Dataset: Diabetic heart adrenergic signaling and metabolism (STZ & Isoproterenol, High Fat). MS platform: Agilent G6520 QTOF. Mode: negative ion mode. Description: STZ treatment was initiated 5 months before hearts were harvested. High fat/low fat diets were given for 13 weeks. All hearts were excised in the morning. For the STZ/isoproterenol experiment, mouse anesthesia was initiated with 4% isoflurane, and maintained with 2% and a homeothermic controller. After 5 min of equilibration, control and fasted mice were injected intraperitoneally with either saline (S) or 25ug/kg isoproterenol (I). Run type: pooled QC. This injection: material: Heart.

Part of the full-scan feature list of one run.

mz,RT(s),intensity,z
160.833,624,9.4e2,-
335.074,624,9.1e2,-
1044.401,624,9.1e2,-
384.701,624,8.5e2,-
928.490,625,2.7e3,1
195.034,625,2.4e3,-
127.036,625,2.2e3,-
444.657,625,2.0e3,-
820.446,625,1.9e3,-
312.894,625,1.8e3,-
254.023,625,1.7e3,-
304.084,625,1.5e3,-
245.099,625,1.2e3,-
394.088,625,1.2e3,-
985.453,625,9.9e2,-
314.890,625,8.8e2,-
701.166,625,8.8e2,-
844.530,625,8.1e2,-
395.085,626,3.9e3,1
217.106,626,1.6e3,-
160.053,626,1.4e3,-
144.038,626,1.0e3,-
469.084,627,1.9e3,-
203.007,627,1.5e3,-
269.967,627,1.4e3,-
846.473,627,1.1e3,-
288.973,627,1.1e3,-
207.062,628,2.0e3,-
983.535,628,1.6e3,-
1007.537,628,1.3e3,-
271.979,628,9.2e2,-
205.003,628,8.4e2,-
256.839,629,3.5e3,-
316.793,629,1.1e3,-
991.923,629,8.8e2,-
258.836,630,2.8e3,-
260.832,630,1.2e3,-
243.056,630,1.1e3,-
298.828,630,9.3e2,-
314.797,630,8.9e2,-
198.882,631,3.5e3,-
362.802,631,1.1e3,-
200.879,632,2.0e3,-
162.950,632,1.7e3,-
248.883,632,1.6e3,-
167.030,632,1.3e3,-
364.798,632,1.1e3,-
402.792,632,9.1e2,-
238.873,633,3.1e3,-
180.916,633,2.5e3,-
286.878,633,2.5e3,-
352.848,633,2.1e3,-
204.904,633,9.1e2,-
180.917,634,2.8e3,-
306.841,634,1.8e3,-
410.805,634,1.3e3,-
392.841,634,1.1e3,-
288.876,634,1.1e3,-
214.944,634,1.0e3,-
458.809,634,9.0e2,-
468.760,634,9.0e2,-
216.961,635,3.1e3,-
228.920,635,2.6e3,-
294.890,635,2.1e3,-
344.834,635,1.4e3,-
232.990,635,1.4e3,-
256.951,635,1.2e3,-
334.882,635,1.2e3,-
150.990,636,2.9e3,-
820.440,636,1.4e3,-
232.987,636,9.4e2,-
236.011,636,9.3e2,-
404.788,636,9.2e2,-
117.016,637,1.2e3,-
400.852,637,1.1e3,-
327.217,637,8.1e2,-
304.843,638,2.5e3,-
190.984,638,2.0e3,-
182.914,638,1.2e3,-
257.061,638,8.5e2,-
72.988,638,8.1e2,-
923.590,639,4.4e3,-
274.916,639,9.4e2,-
335.019,639,8.7e2,-
127.039,639,8.7e2,-
859.482,639,8.3e2,1
210.945,639,8.2e2,-
214.037,640,3.4e3,-
244.990,640,2.0e3,-
208.949,640,1.7e3,-
130.044,640,1.6e3,-
144.960,640,1.5e3,-
313.038,640,1.3e3,-
166.943,640,1.3e3,-
256.948,640,9.6e2,-
396.059,640,8.6e2,-
397.058,641,1.3e3,-
206.984,641,1.3e3,-
280.963,641,1.2e3,-
306.990,641,1.0e3,-
422.754,641,8.6e2,-
168.955,642,2.4e3,-
143.044,642,1.9e3,-
924.592,642,1.7e3,1
172.012,642,1.4e3,-
168.994,642,8.5e2,-
215.041,643,1.4e3,-
298.972,643,8.2e2,-
216.961,645,2.3e3,-
216.045,646,1.2e3,-
137.027,647,3.5e3,1
383.098,647,3.1e3,1
217.040,647,2.4e3,-
286.049,647,1.8e3,-
346.832,647,1.0e3,-
135.035,647,1.0e3,-
327.214,647,8.9e2,-
217.041,648,2.8e3,-
279.055,648,2.8e3,-
820.452,648,1.2e3,-
278.058,648,9.6e2,-
129.010,649,4.4e3,-
240.870,649,1.9e3,-
174.008,650,2.7e3,-
150.014,650,2.2e3,-
134.039,650,1.3e3,-
829.473,650,1.0e3,1
302.120,650,1.0e3,-
247.034,650,8.7e2,-
938.963,650,8.2e2,-
302.041,651,1.3e3,-
112.045,651,1.0e3,-
99.002,651,8.9e2,-
764.487,652,2.2e3,-
441.110,652,1.5e3,-
878.558,652,1.5e3,1
246.965,652,8.2e2,-
865.556,652,8.2e2,-
160.052,653,2.4e3,-
126.007,653,1.0e3,-
163.050,654,8.9e2,-
243.090,654,8.4e2,-
198.949,654,8.3e2,-
315.112,655,1.5e3,-
317.108,655,1.0e3,-
298.030,656,2.4e3,-
256.224,656,1.4e3,-
144.023,656,8.8e2,-
225.082,657,1.9e3,-
451.159,657,1.5e3,-
334.008,657,1.5e3,-
315.109,657,1.4e3,-
204.957,657,1.4e3,-
355.987,657,9.9e2,-
609.119,657,8.1e2,-
444.186,658,4.0e3,-
548.159,658,3.9e3,-
300.092,658,3.2e3,-
304.053,658,1.8e3,-
262.056,658,1.6e3,-
405.141,658,1.3e3,-
459.177,658,8.7e2,-
167.034,658,8.7e2,-
336.002,659,1.3e3,-
300.025,659,1.3e3,-
679.248,659,1.1e3,-
320.011,659,1.0e3,-
303.056,659,8.5e2,-
453.163,660,2.0e3,1
400.037,660,1.5e3,1
172.068,660,1.2e3,-
373.113,660,1.1e3,1
632.230,660,1.0e3,1
784.456,660,8.8e2,1
239.103,661,3.6e3,-
558.343,661,1.5e3,-
164.969,661,1.3e3,-
297.060,662,1.0e3,-
217.106,663,1.7e3,-
779.463,663,8.2e2,-
331.081,664,8.6e2,-
176.973,665,1.7e3,-
701.169,665,1.4e3,1
819.546,665,1.1e3,-
793.529,665,1.1e3,-
180.997,666,1.0e3,-
864.545,667,1.5e3,-
187.982,668,1.1e3,-
207.966,669,1.6e3,-
255.969,669,1.1e3,-
185.984,670,3.5e3,-
195.801,670,8.8e2,-
846.464,671,1.3e3,-
111.011,672,1.4e3,-
152.986,672,8.7e2,-
207.058,674,2.6e3,1
282.236,674,1.0e3,-
327.217,674,9.1e2,-
247.033,674,8.6e2,-
421.209,675,1.3e3,-
